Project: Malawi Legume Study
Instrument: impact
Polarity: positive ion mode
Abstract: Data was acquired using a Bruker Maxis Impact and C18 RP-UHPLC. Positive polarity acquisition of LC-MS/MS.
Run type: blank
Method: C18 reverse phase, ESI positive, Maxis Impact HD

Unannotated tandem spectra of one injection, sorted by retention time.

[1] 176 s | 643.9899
strong (>30%): 602.0220 641.0022
medium (5-30%): 290.9254 309.9494 393.9732 453.9996 490.8749 502.4041 518.0027 603.0297 604.0234 641.1860 641.5157 642.0096

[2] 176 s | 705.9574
strong (>30%): 644.0156
medium (5-30%): 192.9600 250.9431 341.0565 407.1371 535.7397 561.8162 582.0368 602.0266 615.9348 622.0372 638.8215 645.0200 648.0462

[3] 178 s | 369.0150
strong (>30%): 98.9748 196.9130 210.0645 210.9154 243.9236 247.9284 292.9251 329.9539 335.1836 348.0135 348.9898 350.0115 361.2127 367.1411

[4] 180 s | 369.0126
strong (>30%): 138.9888 212.9153 234.9085 246.9134 247.9262 263.0843 265.9368 267.0316 268.9763 271.9353 338.0076 344.3497 347.9994 348.7126

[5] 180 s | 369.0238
strong (>30%): 178.1198 226.0614 288.0230 296.9310 297.9863 309.9428 327.9654 331.9495 348.9391 349.0045 350.0084 355.9482 358.0114 367.1371

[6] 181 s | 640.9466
strong (>30%): 517.9993 602.0247 603.0214 640.9374
medium (5-30%): 119.9237 182.9669 247.9280 331.9245 455.9931 538.0084 540.0023 582.0422 617.9893 637.9679

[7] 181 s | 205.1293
strong (>30%): 205.1266
medium (5-30%): 144.9926 150.0805 162.9981 165.0324 175.0629 177.0530 178.1187 179.0023 181.0083 186.0703 186.9828 196.1260
weak (<5%): 158.9938

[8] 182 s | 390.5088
strong (>30%): 98.9754 148.9789 164.9711 181.0792 230.9050 238.9264 241.0702 271.9300 295.9916 307.9904 326.0954 348.9972 360.0083 369.0123

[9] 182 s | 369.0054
strong (>30%): 135.0100 135.1203 152.8878 161.1246 167.9447 189.0324 209.9721 243.9355 247.9291 316.7257 339.9955 347.9960 349.0018 357.9991

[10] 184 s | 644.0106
strong (>30%): 644.0104
medium (5-30%): 602.0262 641.0018 641.5073
weak (<5%): 248.9805 373.9654 465.5345 582.0084 603.0105 622.0208 631.6389 637.9811 641.2643 642.0119

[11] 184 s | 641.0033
strong (>30%): 561.9977 602.0213 603.0244 641.0046
medium (5-30%): 186.9603 228.9127 240.9630 425.3850 435.9784 455.9994 582.0127 617.9654 622.0300 637.9847

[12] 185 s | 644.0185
strong (>30%): 644.0107
medium (5-30%): 602.0226 641.0009 641.5114
weak (<5%): 286.9885 455.9892 521.9851 529.4807 542.0053 582.0141 603.0159 604.0239 637.9700 641.2307

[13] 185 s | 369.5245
strong (>30%): 229.9200 247.9368 329.9551 348.0039 349.0030 351.9595 360.0141
medium (5-30%): 107.0874 249.9293 271.9326 339.7170 348.7209 353.9636 358.0029

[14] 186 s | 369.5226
strong (>30%): 229.9189 243.9384 247.9302 289.9457 306.9916 318.0009 327.9970 339.0032 360.0056
medium (5-30%): 179.9588 196.0679 212.9097 328.6649 348.0016

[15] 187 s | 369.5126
strong (>30%): 129.0559 243.9337 247.9270 269.9261 290.7929 297.9937 313.9430 348.0128 348.6765 348.7400 349.0026 350.0095 353.9609 360.0076

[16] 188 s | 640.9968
strong (>30%): 602.0253 641.0016
medium (5-30%): 265.9437 339.6991 344.8784 354.9616 392.9994 521.0205 542.0134 561.9994 587.0522 597.9612 622.0262 631.0070

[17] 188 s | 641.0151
strong (>30%): 602.0219
medium (5-30%): 254.9195 325.0247 333.9702 373.9576 473.9713 503.0100 517.9974 524.2031 561.9971 582.0172 603.0058 629.2943 637.9747

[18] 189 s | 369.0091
strong (>30%): 191.9574 204.9748 245.9354 247.9307 254.9190 316.9935 326.0446 329.0030 331.9524 338.9965 348.0040 348.6932 357.7257 360.0042

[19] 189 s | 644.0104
strong (>30%): 641.0029 644.0087
medium (5-30%): 602.0266 641.5146
weak (<5%): 408.8954 501.9973 582.0277 598.0505 600.9980 601.8500 603.0370 604.0297 637.9720 641.9839

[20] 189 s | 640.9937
strong (>30%): 602.0335 640.9999
medium (5-30%): 166.9550 247.9364 264.9268 264.9623 351.0331 392.9684 393.9818 505.0822 522.0031 603.0295 622.0258 637.9406

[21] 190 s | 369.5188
strong (>30%): 167.0072 212.9099 243.9287 247.9333 254.9302 307.0144 325.9055 330.7920 338.9893 347.9985 348.7312 349.0063 358.0082 359.9987

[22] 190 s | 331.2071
strong (>30%): 331.2064
medium (5-30%): 95.0144 123.1058 149.0638 186.9590 228.9186 230.9249 239.9304 247.8803 292.1490 292.9740 306.9728 325.9264 329.0755

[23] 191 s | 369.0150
strong (>30%): 222.8429 231.9844 246.9166 247.9292 271.9316 297.7103 311.1816 313.9831 329.9609 333.9462 340.1691 348.7474 355.9645 360.0103

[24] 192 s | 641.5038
strong (>30%): 602.0229 641.5037
medium (5-30%): 170.9688 254.9281 288.9335 414.9662 483.2873 520.0029 524.7214 582.0114 597.9658 617.9611 622.0136 637.9846

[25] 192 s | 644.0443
strong (>30%): 602.0212 641.0076 641.5115
medium (5-30%): 219.0119 255.9307 263.9283 322.9179 351.9602 407.9332 453.9825 454.7463 457.9783 562.0137 603.0189

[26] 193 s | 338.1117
strong (>30%): 134.9249 141.0703 215.0366 215.0706 240.1165 250.9252 261.1087 280.1251 280.9259 287.2171 292.9788 296.9170 331.2142 332.2185

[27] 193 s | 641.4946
strong (>30%): 602.0169
medium (5-30%): 242.9701 333.0815 415.2057 465.5129 490.9677 522.0011 538.0162 540.9836 562.0021 597.9642 603.0236 604.0327 622.0314

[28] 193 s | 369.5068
strong (>30%): 210.9181 229.9240 245.9269 246.9234 247.9303 313.8513 338.9993 348.0082 348.7253 348.9585 349.0037 355.9507 358.0025 360.0127

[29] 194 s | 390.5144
strong (>30%): 214.0354 247.9304 249.9077 250.9023 291.0286 299.2266 307.9927 313.9724 317.9952 321.0081 347.1903 349.0043 359.9994 364.4124

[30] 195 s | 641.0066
strong (>30%): 602.0242 641.0013
medium (5-30%): 160.9233 280.9611 435.9746 453.9932 479.9743 483.2937 496.9993 541.9974 553.8502 561.9910 582.0220 603.0203
